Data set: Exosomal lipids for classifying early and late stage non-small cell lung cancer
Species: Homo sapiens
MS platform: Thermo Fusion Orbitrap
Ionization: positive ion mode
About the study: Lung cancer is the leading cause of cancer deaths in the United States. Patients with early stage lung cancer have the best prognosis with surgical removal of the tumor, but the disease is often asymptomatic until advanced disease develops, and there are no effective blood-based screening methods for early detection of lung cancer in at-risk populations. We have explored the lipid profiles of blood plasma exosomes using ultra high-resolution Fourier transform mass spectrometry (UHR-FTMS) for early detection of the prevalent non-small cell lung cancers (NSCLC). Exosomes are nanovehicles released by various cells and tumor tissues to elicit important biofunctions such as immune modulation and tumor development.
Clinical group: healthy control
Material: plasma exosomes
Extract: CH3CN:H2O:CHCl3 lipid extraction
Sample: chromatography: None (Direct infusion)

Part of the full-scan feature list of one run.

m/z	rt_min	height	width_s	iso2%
767.535	8.34	3.8e4	70	-
672.832	8.34	3.8e4	70	-
666.836	8.34	3.8e4	65	-
478.844	8.34	3.7e4	76	-
850.777	8.34	3.4e4	98	-
805.155	8.34	3.4e4	92	-
352.321	8.34	3.3e4	65	-
218.920	8.34	3.3e4	102	-
163.112	8.34	3.1e4	43	-
708.820	8.34	3.1e4	70	-
974.813	8.34	3.1e4	70	-
568.893	8.34	3.0e4	81	-
573.850	8.34	3.0e4	65	-
368.883	8.34	3.0e4	54	-
557.863	8.34	3.0e4	49	-
896.797	8.34	2.8e4	98	-
462.873	8.34	2.5e4	70	-
850.786	8.43	2.2e5	130	-
167.070	8.43	1.9e5	54	-
960.895	8.43	1.5e5	92	-
932.864	8.43	1.1e5	27	-
812.616	8.43	5.9e4	108	-
299.314	8.43	4.4e4	65	-
1213.098	8.43	4.1e4	49	-
937.819	8.43	3.6e4	124	-
625.236	8.43	3.6e4	98	-
936.807	8.43	3.6e4	38	-
760.219	8.43	3.3e4	54	-
871.758	8.43	3.2e4	71	-
271.319	8.43	3.2e4	49	-
732.554	8.43	3.1e4	60	-
410.472	8.43	2.9e4	54	-
821.742	8.43	2.7e4	32	-
879.812	8.52	3.8e4	151	-
193.159	8.52	3.6e4	151	-
919.715	8.52	3.2e4	70	-
217.195	8.52	3.0e4	86	-
291.195	8.52	2.6e4	32	-
468.870	8.61	5.1e4	97	-
777.123	8.61	4.5e4	114	-
737.167	8.61	3.6e4	157	-
243.942	8.61	2.8e4	49	-
354.895	8.70	4.1e4	102	-
533.205	8.70	3.7e4	75	-
363.930	8.70	3.7e4	81	-
256.263	8.79	3.1e4	70	-
759.588	8.79	3.0e4	59	-
379.916	8.88	3.4e4	102	-
301.211	8.97	4.0e4	108	-
256.962	8.97	2.7e4	38	-
760.219	9.24	2.9e4	22	-
218.139	9.24	2.7e4	54	-
932.864	9.33	1.3e5	54	-
215.125	9.33	4.2e4	129	-
415.212	9.33	3.8e4	135	-
287.222	9.33	3.8e4	119	-
696.577	9.33	3.5e4	141	-
467.301	9.33	3.1e4	49	-
786.601	9.42	6.6e5	81	-
512.504	9.42	4.6e4	113	-
962.903	9.42	4.2e4	124	-
767.535	9.42	4.0e4	49	-
358.308	9.42	4.0e4	108	-
272.186	9.42	3.9e4	59	-
907.852	9.42	3.4e4	130	-
734.570	9.42	3.2e4	43	-
489.315	9.42	3.1e4	54	-
831.805	9.42	3.0e4	151	-
821.742	9.42	2.9e4	27	-
647.574	9.42	2.9e4	49	-
898.734	9.42	2.8e4	32	-
923.789	9.69	3.9e4	75	-
356.372	9.69	3.9e4	86	-
465.143	9.69	2.9e4	75	-
932.864	9.78	1.3e5	32	-
285.170	9.78	3.0e4	48	-
173.450	9.87	1.3e5	43	-
640.833	9.87	4.9e4	146	-
834.601	9.87	4.3e4	151	-
448.350	9.87	3.4e4	119	-
807.511	9.87	3.1e4	141	-
474.940	9.96	4.7e4	22	-
682.806	9.96	3.6e4	38	-
629.862	9.96	3.3e4	43	-
194.147	10.05	3.0e4	32	-
